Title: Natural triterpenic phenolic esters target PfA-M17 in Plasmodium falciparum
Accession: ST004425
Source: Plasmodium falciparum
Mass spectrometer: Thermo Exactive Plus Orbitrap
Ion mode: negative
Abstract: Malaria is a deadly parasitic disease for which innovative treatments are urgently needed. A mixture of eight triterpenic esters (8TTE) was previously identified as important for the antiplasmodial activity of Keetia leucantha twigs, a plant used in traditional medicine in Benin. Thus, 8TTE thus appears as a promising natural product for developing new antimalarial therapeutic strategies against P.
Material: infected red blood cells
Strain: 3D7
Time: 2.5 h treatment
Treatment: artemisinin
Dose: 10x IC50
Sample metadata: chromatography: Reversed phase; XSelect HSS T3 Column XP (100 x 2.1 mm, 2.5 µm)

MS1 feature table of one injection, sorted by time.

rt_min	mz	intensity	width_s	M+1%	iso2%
10.74	136.076	9.5e5	4	9	-
10.74	129.055	9.3e5	6	6	-
10.74	237.091	8.6e5	5	9	-
10.74	330.227	7.4e5	5	19	17
10.74	331.223	6.5e5	5	20	-
10.74	199.001	5.7e5	4	-	-
10.74	117.055	5.7e5	5	-	-
10.74	258.170	5.2e5	5	12	-
10.74	327.228	5.1e5	5	18	-
10.74	360.238	5.1e5	5	15	-
10.74	321.075	4.9e5	4	-	-
10.74	341.316	4.4e5	5	24	-
10.74	230.021	4.4e5	4	-	-
10.74	265.168	4.3e5	18	-	-
10.74	335.246	4.3e5	5	19	33
10.74	332.243	4.3e5	5	17	-
10.74	303.191	4.2e5	6	15	-
10.74	328.248	4.1e5	5	21	-
10.75	321.194	2.3e6	5	17	31
10.75	116.928	1.0e6	28	-	-
10.75	189.007	4.2e5	69	-	-
10.75	330.100	4.0e5	5	-	-
10.78	156.990	7.2e5	82	-	-
10.78	261.029	5.4e5	16	-	-
10.78	201.025	4.6e6	17	7	15
10.78	299.005	2.4e6	17	9	-
10.78	283.027	1.2e6	14	6	15
10.78	245.033	9.1e5	16	10	-
10.78	202.026	5.7e5	17	18	-
10.78	245.113	4.8e5	7	11	-
10.79	234.975	8.2e5	29	7	-
10.79	202.987	7.4e5	16	7	-
10.88	223.019	1.6e6	15	-	-
10.92	372.169	7.1e5	23	-	-
10.95	485.133	3.9e5	6	20	-
11.10	160.935	4.4e5	29	-	-
11.17	223.019	1.5e6	41	-	-
11.18	200.165	2.7e6	29	-	-
11.18	169.048	1.9e6	55	-	-
11.19	218.139	2.7e6	23	-	-
11.19	344.279	9.0e5	63	21	-
11.20	117.019	3.7e6	2	-	-
11.20	130.944	6.7e5	59	-	-
11.24	218.139	2.6e6	4	-	-
11.27	199.022	2.6e6	6	7	-
11.27	257.027	8.4e5	5	8	-
11.27	221.003	4.3e5	6	-	-
11.33	185.006	5.4e5	21	-	-
11.33	394.656	4.5e5	6	29	-
11.40	296.183	2.7e6	64	16	-
11.40	275.201	1.3e6	44	-	-
11.40	390.285	1.1e6	63	21	-
11.40	195.032	9.4e5	6	7	5
11.40	310.168	6.0e5	54	13	-
11.40	429.368	6.0e5	19	25	-
11.45	234.105	1.6e6	12	-	-
11.51	218.139	3.7e6	15	-	-
11.51	261.133	2.8e6	8	-	-
11.52	387.285	7.1e5	60	20	-
11.52	123.021	4.9e5	50	-	-
11.53	217.002	3.0e6	4	-	-
11.53	388.269	2.3e6	44	23	2
11.53	117.055	5.5e5	30	-	-
11.57	218.139	4.1e6	3	-	-
11.57	234.105	2.2e6	4	-	-
11.57	260.113	5.1e5	45	11	-
11.60	218.102	1.4e6	3	-	-
11.61	242.175	1.1e6	45	16	-
11.61	122.024	6.7e5	5	-	-
11.64	219.086	2.2e6	62	11	-
11.64	218.102	2.0e6	5	10	-
11.76	324.214	6.3e5	49	23	-
11.77	245.033	1.7e6	50	-	-
11.77	213.074	6.1e5	46	-	-
11.77	155.032	5.8e5	53	-	-
11.77	229.056	5.5e5	64	13	-
11.81	209.058	2.6e6	44	9	34
11.81	359.156	8.5e5	6	14	-
11.84	273.065	1.0e6	56	-	-
11.89	234.105	2.9e6	35	4	2
11.90	262.136	2.0e6	32	-	-
11.90	262.129	1.5e6	44	-	-
11.92	185.021	5.3e5	58	-	-
11.93	251.050	1.9e6	45	9	-
11.93	277.128	9.7e5	46	16	-
11.93	307.113	4.4e5	40	-	-
11.94	290.160	9.8e5	52	-	-
11.97	247.118	7.3e5	60	-	-
11.97	171.066	4.0e5	21	-	-
12.00	216.159	2.1e6	49	-	-
12.00	488.234	1.2e6	5	21	-
12.00	125.024	4.9e5	5	-	-
12.01	200.165	2.7e6	33	-	-
12.01	279.081	1.5e6	39	-	-
12.06	174.084	1.3e6	44	4	-
12.06	359.156	4.3e5	6	17	-
12.06	233.121	4.0e5	39	-	-
12.08	243.061	4.4e5	5	-	-
12.09	283.053	4.2e5	7	-	-
12.10	261.072	2.4e6	8	11	-
12.11	260.149	3.0e6	43	14	-
12.13	247.056	3.1e6	2	-	-
12.14	232.118	3.7e6	61	-	-
12.14	208.074	4.6e5	60	-	-
12.15	129.055	1.5e6	24	6	-
12.16	121.029	1.4e6	6	8	-
12.16	490.177	7.9e5	6	15	-
12.17	228.196	1.2e6	42	-	-
12.17	229.046	7.9e5	6	-	-
12.17	269.038	7.1e5	7	11	-
12.18	304.077	1.0e6	6	11	-
12.18	131.071	5.7e5	20	-	-
12.21	235.118	1.8e6	110	-	-
12.21	131.034	1.4e6	28	6	-
12.21	174.113	8.5e5	95	9	-
12.21	181.071	4.6e5	90	-	-
12.21	138.019	4.2e5	6	-	-
12.22	200.165	3.2e6	10	-	-
12.22	217.107	2.2e6	140	12	-
12.22	373.306	1.1e6	81	-	-
12.22	173.129	7.0e5	170	-	-
12.22	194.094	4.9e5	60	-	-
12.24	198.082	7.6e5	53	10	-
12.26	318.093	8.0e5	7	12	-
12.27	275.087	1.3e6	6	14	-
12.29	234.134	1.3e6	72	-	-
12.32	245.138	1.4e6	80	-	-
12.32	152.071	8.6e5	5	9	-
12.33	200.165	4.1e6	7	-	-
12.33	158.118	3.1e6	78	9	-
12.33	263.149	2.6e6	54	-	-
12.33	262.165	1.4e6	94	-	-
12.33	114.092	7.3e5	46	-	-
12.33	228.159	6.8e5	102	12	-
12.36	351.078	1.1e6	4	9	-
12.36	285.069	4.3e5	7	-	-
12.37	257.038	9.0e5	7	9	-
12.37	261.072	7.2e5	10	9	-
12.37	373.060	5.3e5	5	15	-
12.37	361.099	5.1e5	6	16	-
12.40	147.029	6.2e5	11	-	-
12.43	149.062	1.1e6	52	-	-
12.46	172.097	3.2e6	66	-	-
12.46	316.211	5.2e5	20	18	-
12.47	317.243	1.1e6	43	19	-
12.50	289.212	2.6e6	57	15	-
12.50	229.191	2.2e6	46	-	-
12.51	247.056	2.1e6	6	10	-
12.55	300.217	5.3e5	35	-	-
12.55	158.081	4.2e5	22	-	-
12.56	227.176	5.9e5	56	-	-
12.58	264.048	8.1e5	5	11	-
12.59	182.045	3.7e6	5	10	-
12.59	123.032	1.4e6	5	6	-
12.60	177.022	4.6e5	6	-	-
12.61	215.016	1.6e6	6	6	-
12.62	134.017	3.7e6	6	-	-
12.62	192.095	3.5e6	3	-	-
12.62	243.047	9.4e5	6	10	-
12.62	275.020	8.5e5	5	10	-
12.66	177.076	3.1e6	3	-	-
12.66	172.097	2.8e6	3	-	-
12.67	141.055	1.8e6	14	8	-
12.67	161.081	4.8e5	22	-	-
12.67	173.045	4.0e5	10	-	-
12.68	229.032	7.4e5	5	-	-
12.69	129.019	3.7e6	5	5	-
12.69	169.011	6.3e5	5	-	-
12.69	152.071	5.1e5	5	-	-
12.69	257.063	4.2e5	5	-	-
12.71	273.094	6.2e5	15	13	-
12.71	145.050	9.7e5	8	8	-
12.73	282.206	5.6e5	31	21	-
12.74	172.097	2.9e6	24	-	-
12.74	213.074	4.1e5	3	-	-
12.77	197.079	3.8e6	4	-	-
12.78	341.243	6.1e5	74	-	-
12.79	213.074	4.0e5	6	-	-
12.80	177.076	3.5e6	26	-	-
12.80	302.098	6.6e5	5	11	-
12.82	210.149	6.6e5	30	-	-
12.84	245.113	6.2e5	5	9	-
12.88	236.022	6.4e5	5	-	-
12.91	230.175	2.3e6	35	-	-
12.92	174.040	2.8e6	6	7	-
12.92	185.081	4.7e5	9	10	-
12.94	259.129	4.4e5	6	-	-
12.96	343.074	4.0e5	5	-	-
12.97	240.160	1.2e6	10	13	-
12.97	115.040	1.0e6	14	6	-
12.97	175.060	4.6e5	29	-	-
12.98	145.050	9.5e5	8	7	-
12.99	188.056	3.0e6	5	8	-
12.99	231.061	2.6e6	6	10	-
12.99	245.077	2.0e6	5	10	-
12.99	147.066	1.1e6	15	7	-
13.00	369.274	4.8e5	55	21	-
13.00	289.220	4.2e5	4	-	-
13.01	268.191	7.7e5	16	17	-
13.03	238.084	5.2e5	12	-	-
